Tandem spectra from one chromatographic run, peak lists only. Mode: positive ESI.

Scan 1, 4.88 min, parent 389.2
#m/z INTENSITY
107.1 320
122.1 314
142.2 246
168.5 297
171.7 309
173.1 234
200.1 257
222.8 240
235.9 343
255.9 314
269.1 229
272.1 286
273.4 292
282.9 371
309.9 240
322.9 240
328.9 223
329.9 240
332.9 314
336.2 406
336.9 251
389.3 1000

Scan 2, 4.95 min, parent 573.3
#m/z INTENSITY
147.1 351
206.1 306
250.1 306
285.1 313
286.1 284
392.8 269
414.8 313
417.2 418
422.2 261
428.8 343
454.8 410
462.2 269
485.8 231
489.8 276
512.2 291
514.8 396
521.2 239
554.8 351
555.9 373
570.3 313
573.3 1000
573.4 328

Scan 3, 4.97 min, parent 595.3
#m/z INTENSITY
170.8 621
181.1 1000
186.0 636
243.1 621
271.1 682
330.1 864
349.1 742
376.8 697
380.6 894
388.9 651
400.8 651
417.8 712
418.7 682
418.8 833
422.9 879
433.2 651
460.1 682
500.2 667
521.3 742
551.3 742
554.4 879
595.4 894

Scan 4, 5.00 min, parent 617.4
#m/z INTENSITY
132.5 845
176.1 747
257.1 648
273.1 634
278.3 1000
287.9 620
303.1 662
317.2 620
363.1 648
389.0 578
392.8 591
432.4 761
453.8 704
462.3 803
469.4 817
474.0 662
486.8 747
502.2 718
528.3 859
536.2 704
540.3 817
576.2 648

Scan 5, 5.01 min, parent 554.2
#m/z INTENSITY
124.1 34
277.8 32
302.5 33
333.1 31
337.3 41
392.1 38
426.2 34
482.2 46
484.3 36
500.2 397
500.3 33
501.2 96
504.2 49
518.2 215
519.2 149
520.2 58
536.2 485
537.2 161
538.2 32
538.3 34
539.2 46
554.2 1000

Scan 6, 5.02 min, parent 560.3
#m/z INTENSITY
206.0 32
247.0 31
331.4 33
337.3 45
357.0 34
423.5 34
474.6 33
492.6 36
494.6 32
504.2 41
516.2 46
522.2 53
523.3 57
524.2 39
525.2 57
536.2 48
542.3 82
554.2 92
554.3 31
557.2 48
558.2 39
560.3 1000

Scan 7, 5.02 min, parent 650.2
#m/z INTENSITY
438.6 79
457.8 66
491.2 55
500.2 74
504.0 57
508.4 53
518.2 69
531.4 50
536.2 246
537.2 101
554.2 1000
554.8 51
555.2 292
556.3 201
558.2 67
558.3 77
560.3 73
560.3 76
560.4 51
562.3 59
572.3 55
633.0 58

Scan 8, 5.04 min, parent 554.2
#m/z INTENSITY
148.0 41
152.1 37
191.0 35
238.8 35
248.0 53
311.6 41
359.8 36
392.1 55
424.3 38
446.2 55
465.1 36
500.2 324
501.2 80
502.2 52
518.2 182
519.2 74
520.2 35
536.2 445
537.2 124
538.2 45
538.3 43
554.2 1000

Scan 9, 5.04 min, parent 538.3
#m/z INTENSITY
62.2 87
148.0 1000
149.0 101
171.1 92
211.1 91
229.2 91
337.2 84
359.2 119
360.2 93
377.2 156
395.3 427
396.3 125
413.3 280
464.3 103
484.2 341
485.3 148
486.2 142
502.3 159
503.2 99
503.3 98
504.3 141
521.3 109

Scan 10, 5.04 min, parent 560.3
#m/z INTENSITY
98.6 64
227.1 62
234.1 67
247.0 88
250.1 58
263.1 75
331.1 75
361.7 80
496.0 63
500.2 85
517.6 62
521.2 75
522.2 63
524.1 86
536.2 63
542.3 89
544.3 62
554.2 119
558.3 93
558.3 62
560.1 63
560.3 1000

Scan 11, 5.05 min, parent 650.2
#m/z INTENSITY
55.5 231
116.0 196
166.1 208
197.4 192
251.0 208
270.2 196
343.1 219
357.9 188
381.9 185
396.9 181
439.8 204
454.3 188
513.7 196
518.2 269
518.2 188
520.3 181
530.0 200
536.2 1000
554.2 946
555.3 581
556.3 273
561.3 327

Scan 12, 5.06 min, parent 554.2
#m/z INTENSITY
115.7 208
116.0 176
259.2 186
278.6 173
390.2 160
390.2 179
410.1 166
413.3 153
416.9 156
426.8 156
430.6 156
442.6 163
500.2 270
501.2 218
518.2 234
519.2 163
519.2 169
522.3 160
536.2 274
537.2 407
538.2 192
554.2 1000

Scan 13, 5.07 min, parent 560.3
#m/z INTENSITY
165.1 190
181.1 176
237.2 168
240.9 154
241.1 139
284.9 154
291.1 168
322.1 157
331.1 157
332.3 154
340.1 157
368.0 187
410.8 190
416.3 154
438.6 194
470.5 190
480.3 168
539.3 146
542.2 168
551.3 150
558.3 311
560.3 1000

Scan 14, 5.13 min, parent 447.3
#m/z INTENSITY
129.7 230
173.3 197
184.3 208
206.4 343
220.1 180
264.4 180
269.4 259
284.7 197
285.1 219
307.8 320
331.2 202
332.4 236
334.9 365
350.8 180
383.1 197
389.2 247
394.9 354
407.9 247
428.9 214
447.0 208
447.3 1000
447.4 219

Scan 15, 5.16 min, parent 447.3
#m/z INTENSITY
94.6 292
99.0 214
144.1 396
169.0 260
173.0 292
175.3 299
181.6 493
247.1 221
290.2 273
301.0 227
308.9 266
314.8 247
323.2 273
323.8 234
331.4 305
338.9 409
350.1 364
390.3 240
393.2 338
398.8 260
398.9 221
447.3 1000

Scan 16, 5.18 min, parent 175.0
#m/z INTENSITY
51.4 330
55.7 173
107.0 279
116.0 262
120.9 229
122.9 268
124.9 168
129.0 307
133.1 168
134.9 262
139.0 274
139.6 123
140.0 246
141.6 346
148.9 246
152.9 179
157.0 1000
160.1 346
167.0 251
171.6 95
171.8 129
175.0 654

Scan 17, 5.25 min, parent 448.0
#m/z INTENSITY
89.0 203
209.1 215
270.0 271
288.0 255
290.0 246
314.0 203
315.0 206
330.0 268
331.0 199
341.1 243
342.1 308
375.0 542
376.0 508
377.0 271
393.0 215
403.0 305
404.0 1000
405.0 315
406.0 355
408.0 218
426.0 333
448.0 907

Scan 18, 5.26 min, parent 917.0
#m/z INTENSITY
148.3 40
247.9 40
271.0 42
315.5 47
326.1 40
411.5 41
416.1 41
432.9 52
448.0 40
470.0 1000
470.1 71
470.1 40
471.0 352
472.0 511
472.1 65
473.0 96
488.0 68
489.0 59
490.0 66
510.3 66
659.0 40
790.0 44

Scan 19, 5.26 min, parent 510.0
#m/z INTENSITY
129.1 107
144.1 111
146.1 111
190.1 132
202.1 126
220.9 109
247.1 113
284.1 103
294.2 107
295.2 113
309.2 117
320.2 126
349.3 117
354.2 103
452.2 111
458.7 115
466.3 105
474.3 159
492.3 161
494.3 134
504.3 159
510.3 1000

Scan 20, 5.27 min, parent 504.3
#m/z INTENSITY
62.0 92
105.1 89
133.1 80
153.1 86
163.0 88
164.0 90
189.0 80
217.1 83
312.0 90
406.2 90
422.2 90
424.2 149
425.3 105
428.3 85
442.2 100
450.2 89
452.7 95
468.2 132
486.3 171
487.3 95
504.3 1000
504.3 110

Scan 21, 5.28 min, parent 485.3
#m/z INTENSITY
131.1 196
157.1 343
169.1 196
173.1 164
185.1 192
199.1 170
213.2 243
227.1 449
229.2 198
241.2 162
241.2 166
255.2 174
319.2 347
337.3 685
412.3 572
413.3 1000
424.2 253
431.3 160
432.2 162
468.2 228
470.3 800
471.3 219

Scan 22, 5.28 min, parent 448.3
#m/z INTENSITY
87.1 317
105.1 366
157.1 329
158.1 323
171.1 311
182.5 329
210.1 323
223.0 348
227.2 378
229.2 366
272.0 354
305.2 457
319.2 640
321.1 360
341.1 799
375.1 463
376.0 317
377.0 463
404.0 1000
404.1 366
406.0 555
448.0 488

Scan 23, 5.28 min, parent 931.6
#m/z INTENSITY
53.5 93
107.1 84
126.1 83
157.1 90
163.1 83
182.1 116
227.1 109
227.2 86
251.1 84
281.4 93
319.2 98
320.2 162
337.2 301
338.2 123
406.1 84
412.3 1000
413.3 216
430.3 387
448.3 325
466.3 125
555.1 97
751.6 104

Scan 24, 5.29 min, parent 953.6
#m/z INTENSITY
155.8 53
193.9 49
210.2 47
254.0 41
413.3 71
414.3 86
419.8 47
433.6 40
443.7 39
468.2 55
470.3 42
470.7 52
473.4 41
488.3 1000
489.3 331
490.3 100
492.7 39
504.3 104
505.3 56
512.3 50
549.3 39
769.9 44

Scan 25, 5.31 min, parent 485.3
#m/z INTENSITY
101.1 277
124.1 272
133.1 289
161.1 341
173.1 283
211.2 289
290.1 324
292.1 306
320.3 306
337.3 601
358.9 283
359.1 312
373.9 283
375.1 301
380.2 306
392.8 306
406.2 277
412.3 318
413.3 850
434.3 277
470.3 1000
471.3 330

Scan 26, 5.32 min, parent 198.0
#m/z INTENSITY
53.1 296
71.8 265
82.9 395
100.7 358
108.6 278
112.8 333
114.2 271
121.0 302
122.9 290
130.7 228
133.6 216
134.9 302
139.0 1000
141.0 284
157.0 932
159.0 463
163.0 333
175.0 574
176.0 271
177.0 432
186.1 253
193.0 265

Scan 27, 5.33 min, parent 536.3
#m/z INTENSITY
93.4 516
101.1 660
124.1 1000
130.4 526
131.7 691
140.4 557
146.1 979
155.1 629
158.8 742
160.6 691
165.1 546
176.4 814
212.1 536
235.1 691
262.1 526
268.1 546
276.6 567
319.5 557
368.9 546
397.7 546
508.3 536
531.8 577

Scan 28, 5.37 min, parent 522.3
#m/z INTENSITY
61.0 194
93.6 205
110.0 222
127.1 222
133.1 302
148.0 1000
154.0 219
180.6 222
184.1 201
189.0 222
197.1 205
206.4 222
210.6 208
211.1 212
347.0 222
361.2 243
395.5 219
468.3 205
486.3 518
487.3 493
501.8 198
520.3 208

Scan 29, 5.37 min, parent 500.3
#m/z INTENSITY
50.3 347
97.1 447
105.1 340
126.0 573
131.7 407
135.1 373
143.7 360
171.1 360
175.1 420
177.1 527
197.1 387
199.1 373
209.1 387
215.2 660
215.2 340
225.1 333
240.6 413
338.2 367
339.3 1000
356.2 367
411.8 353
415.2 373

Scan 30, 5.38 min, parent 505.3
#m/z INTENSITY
160.1 248
163.0 191
167.3 232
169.7 191
173.1 179
175.1 272
177.1 187
184.1 195
229.2 195
233.1 224
246.1 187
324.9 183
333.0 183
354.4 256
379.7 187
406.2 232
406.2 179
420.2 187
441.3 183
480.2 183
503.3 187
505.3 1000

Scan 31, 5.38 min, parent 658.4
#m/z INTENSITY
109.1 351
124.1 365
133.1 1000
144.1 392
161.1 392
183.1 385
188.1 426
197.1 399
216.5 426
458.2 385
461.2 344
509.3 358
510.2 344
556.0 344
556.7 358
568.6 487
588.6 378
642.6 521
654.7 406
656.9 892
658.0 729
658.4 432

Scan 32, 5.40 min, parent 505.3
#m/z INTENSITY
123.1 206
129.1 182
131.1 182
133.1 349
145.6 214
166.1 226
177.0 194
177.1 290
193.1 202
203.1 214
210.1 226
263.6 210
289.2 190
291.1 198
313.7 190
338.5 210
359.9 187
434.7 222
437.7 214
485.6 226
505.1 202
505.3 1000

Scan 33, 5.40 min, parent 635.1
#m/z INTENSITY
131.1 407
133.1 1000
135.7 548
144.1 400
144.6 415
180.1 778
194.6 444
202.1 452
224.1 430
246.2 407
262.1 556
303.7 526
368.9 422
386.2 444
391.5 556
540.2 452
587.3 415
613.5 548
633.1 452
634.9 682
635.1 467
635.4 511

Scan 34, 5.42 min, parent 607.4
#m/z INTENSITY
80.4 496
124.1 449
133.1 465
133.1 1000
134.4 465
138.3 559
139.6 449
157.3 599
173.1 433
195.1 417
196.4 449
233.1 425
259.8 425
261.1 465
289.7 449
333.9 465
385.2 480
403.7 567
544.3 433
561.3 496
565.3 520
590.9 472

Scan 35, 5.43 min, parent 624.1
#m/z INTENSITY
125.6 409
130.6 315
131.1 315
146.1 309
151.1 354
151.6 315
164.4 304
176.8 304
183.8 304
206.4 370
207.0 315
223.1 348
279.5 326
286.2 354
345.2 376
418.2 414
517.3 381
573.8 326
608.9 332
615.1 365
623.9 1000
624.1 326

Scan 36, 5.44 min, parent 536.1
#m/z INTENSITY
63.7 522
86.6 522
106.1 487
125.7 600
128.1 539
129.4 496
137.0 513
138.0 565
144.1 548
145.7 583
153.1 583
158.3 487
223.9 504
243.1 609
248.1 522
259.1 504
265.1 530
294.8 574
390.5 487
391.8 574
405.2 574
502.2 1000

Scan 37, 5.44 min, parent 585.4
#m/z INTENSITY
131.1 391
146.0 466
159.8 391
173.1 406
180.1 428
188.2 444
193.1 444
208.1 436
210.1 481
221.2 421
231.1 398
253.1 414
308.7 466
379.2 474
389.2 421
414.6 428
415.2 428
432.3 1000
433.3 436
462.7 414
536.6 398
549.3 451

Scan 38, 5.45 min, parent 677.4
#m/z INTENSITY
109.1 563
129.6 473
133.1 1000
173.1 545
203.8 573
206.1 491
209.1 482
211.8 600
217.1 545
219.1 518
315.2 482
326.7 600
421.3 682
447.3 582
466.8 646
479.3 473
591.8 536
634.1 509
675.0 563
677.4 864
677.7 700
677.8 473

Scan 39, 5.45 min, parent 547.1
#m/z INTENSITY
51.4 120
77.5 124
111.0 114
136.4 118
138.1 120
165.1 124
175.1 112
195.1 194
215.6 106
219.6 114
233.1 134
261.1 112
287.1 168
317.2 116
334.7 106
377.2 144
394.2 112
395.2 152
419.2 106
425.7 114
544.3 1000
545.3 186

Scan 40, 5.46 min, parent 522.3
#m/z INTENSITY
115.5 133
135.7 136
136.5 133
137.2 129
145.0 141
148.0 1000
157.0 141
158.1 129
174.1 131
196.6 133
201.1 152
212.1 141
239.1 145
321.2 148
329.7 141
379.3 148
397.3 550
486.3 314
487.3 319
488.3 193
504.3 236
512.0 145

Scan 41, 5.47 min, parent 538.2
#m/z INTENSITY
124.1 161
136.1 138
151.1 241
173.1 153
183.1 163
187.1 136
206.0 141
207.1 183
213.7 151
292.5 141
368.2 206
377.4 136
379.6 186
381.1 138
471.0 151
502.2 560
502.3 156
503.2 364
504.3 141
520.2 234
521.2 284
538.3 1000

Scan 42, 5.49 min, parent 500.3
#m/z INTENSITY
81.5 410
89.7 446
95.0 460
119.1 1000
123.1 475
126.0 676
133.1 611
145.1 425
149.1 432
159.1 446
160.1 439
161.1 403
168.6 425
201.2 525
208.1 971
212.2 410
215.2 503
217.2 460
241.2 532
248.1 468
464.3 684
465.3 475

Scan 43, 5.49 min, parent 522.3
#m/z INTENSITY
121.1 309
126.3 309
133.1 256
148.0 780
157.1 242
159.1 247
181.6 256
195.1 260
222.8 301
239.1 269
244.3 242
270.1 238
277.1 251
290.1 238
361.2 301
379.6 282
390.8 238
397.3 269
433.3 260
486.3 1000
493.3 247
520.2 269

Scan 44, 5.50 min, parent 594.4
#m/z INTENSITY
54.2 393
102.1 373
145.0 487
153.1 427
158.6 680
171.1 413
179.1 387
186.1 387
207.1 413
233.1 420
271.2 473
317.2 373
332.5 367
426.2 360
464.2 360
488.3 393
520.6 367
538.3 533
590.8 447
594.3 1000
594.5 380
594.6 700

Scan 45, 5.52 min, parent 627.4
#m/z INTENSITY
96.4 367
102.1 422
124.1 381
133.1 1000
134.9 388
157.0 374
168.1 435
169.8 463
198.9 395
247.1 524
320.2 381
366.2 388
379.7 476
417.6 388
441.3 381
457.0 367
530.0 422
542.3 435
576.1 388
614.7 395
615.0 442
627.6 463

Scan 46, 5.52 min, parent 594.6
#m/z INTENSITY
122.1 437
133.1 1000
147.1 667
173.1 444
173.6 467
177.1 481
215.1 489
216.1 407
220.5 437
225.1 452
269.1 459
324.9 430
417.2 422
438.6 459
447.5 415
515.3 459
516.1 422
554.7 430
573.3 452
590.3 415
594.6 541
594.9 481

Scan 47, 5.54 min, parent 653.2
#m/z INTENSITY
115.1 371
131.1 340
133.1 553
136.4 384
146.1 654
155.1 384
217.1 352
225.1 340
228.5 377
233.1 421
253.7 434
431.9 403
438.9 377
507.0 346
510.8 428
521.8 352
583.3 403
590.1 390
629.7 352
653.0 528
653.1 648
653.4 1000

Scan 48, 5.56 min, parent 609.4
#m/z INTENSITY
124.1 387
130.4 357
133.1 1000
151.1 625
168.4 435
189.1 375
231.1 339
290.2 333
361.2 375
373.4 411
392.2 351
399.9 393
459.9 357
462.2 339
493.8 381
510.3 423
528.3 333
567.4 440
592.0 405
602.3 339
609.1 643
609.4 393

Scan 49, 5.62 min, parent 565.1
#m/z INTENSITY
133.1 243
141.4 257
166.1 271
169.1 234
173.1 248
174.3 294
175.6 257
177.1 374
203.8 257
210.6 280
221.1 234
259.1 280
335.1 238
340.8 252
348.2 294
358.2 266
366.2 285
394.9 294
478.6 257
481.8 280
514.0 262
563.4 1000

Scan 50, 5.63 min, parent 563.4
#m/z INTENSITY
117.1 335
124.1 374
127.7 280
151.1 280
175.1 319
186.9 264
195.1 379
195.6 308
204.1 357
233.1 264
233.1 324
235.2 280
267.1 269
279.1 291
405.7 297
413.2 352
462.5 275
502.0 324
507.0 302
521.3 280
538.3 385
563.4 1000

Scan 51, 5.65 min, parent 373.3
#m/z INTENSITY
60.8 354
100.0 406
105.1 360
131.1 920
143.1 371
156.1 514
157.1 497
159.1 417
161.1 434
170.6 371
171.1 697
173.1 423
183.1 434
185.1 377
199.2 697
213.2 1000
239.2 737
247.2 606
254.2 514
273.2 686
355.3 634
356.3 406

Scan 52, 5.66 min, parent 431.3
#m/z INTENSITY
84.2 146
106.5 118
109.6 134
135.3 169
149.6 121
191.6 153
202.1 150
214.2 124
217.0 159
232.9 153
244.6 131
244.9 146
261.1 162
279.3 140
328.1 131
342.2 140
357.3 115
392.2 115
394.2 140
427.2 115
431.3 1000
431.4 178

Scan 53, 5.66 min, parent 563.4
#m/z INTENSITY
133.1 163
150.4 169
153.1 163
168.1 175
202.1 181
250.2 156
252.6 156
296.1 163
309.1 169
389.2 166
404.6 175
404.8 163
412.2 156
465.3 156
469.2 163
490.8 196
494.3 160
514.1 181
516.2 169
526.0 184
554.3 184
563.4 1000

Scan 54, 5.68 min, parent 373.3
#m/z INTENSITY
105.1 495
117.1 520
119.1 383
129.1 407
131.1 529
133.1 581
142.1 456
145.1 845
147.1 365
157.1 559
158.1 322
159.1 988
169.1 489
172.1 322
185.1 760
197.1 353
199.1 477
213.2 678
227.2 404
239.2 1000
254.2 693
355.3 583

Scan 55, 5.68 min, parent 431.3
#m/z INTENSITY
118.9 105
171.1 131
192.6 139
195.0 105
200.2 152
207.1 108
209.1 165
224.9 118
253.2 118
260.0 121
266.2 105
292.9 105
298.0 144
299.9 134
356.3 118
361.5 126
372.6 126
395.9 105
411.2 147
412.2 113
428.2 134
431.3 1000

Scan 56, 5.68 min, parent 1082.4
#m/z INTENSITY
120.1 343
132.1 179
136.1 1000
143.1 168
171.1 122
188.1 465
193.1 147
205.1 175
235.1 188
352.2 299
352.2 151
353.2 145
353.2 200
623.2 122
724.3 122
746.9 126
820.8 122
863.9 139
901.9 128
916.9 156
924.4 122
937.0 128

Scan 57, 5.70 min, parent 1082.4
#m/z INTENSITY
134.8 440
136.1 1000
137.1 373
143.1 410
144.1 418
159.1 448
174.6 410
188.1 649
206.1 388
225.1 381
358.1 388
483.7 463
496.2 388
580.2 425
627.3 388
775.3 381
778.2 418
797.3 381
832.8 388
844.3 478
880.3 396
925.8 381

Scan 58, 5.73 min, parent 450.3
#m/z INTENSITY
78.5 408
105.1 479
119.1 361
123.1 325
129.1 314
131.1 337
145.1 479
155.1 355
159.1 515
173.1 349
185.1 331
201.2 1000
232.2 343
239.1 314
243.1 331
255.2 314
321.7 349
337.0 337
340.3 385
377.0 314
408.8 314
414.3 609

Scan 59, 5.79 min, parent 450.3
#m/z INTENSITY
105.1 1000
107.1 672
131.1 541
145.1 685
147.1 417
149.1 429
157.1 512
159.1 725
161.1 406
173.1 423
175.1 420
183.1 394
187.1 413
189.2 659
203.1 449
213.2 469
215.2 761
321.3 410
322.3 528
339.3 853
340.3 403
414.3 702

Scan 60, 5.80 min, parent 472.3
#m/z INTENSITY
46.1 62
163.1 57
175.1 72
204.0 56
233.1 56
243.2 53
283.2 49
285.2 53
316.8 61
323.4 53
364.1 53
374.8 49
397.3 151
398.3 53
410.3 50
414.3 55
415.3 53
434.2 56
455.3 96
455.3 49
470.2 56
472.3 1000

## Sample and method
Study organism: Actinomyces
Instrument: maXis
Project: ICBG Stuffs Upload
Tags: proteomics
MassIVE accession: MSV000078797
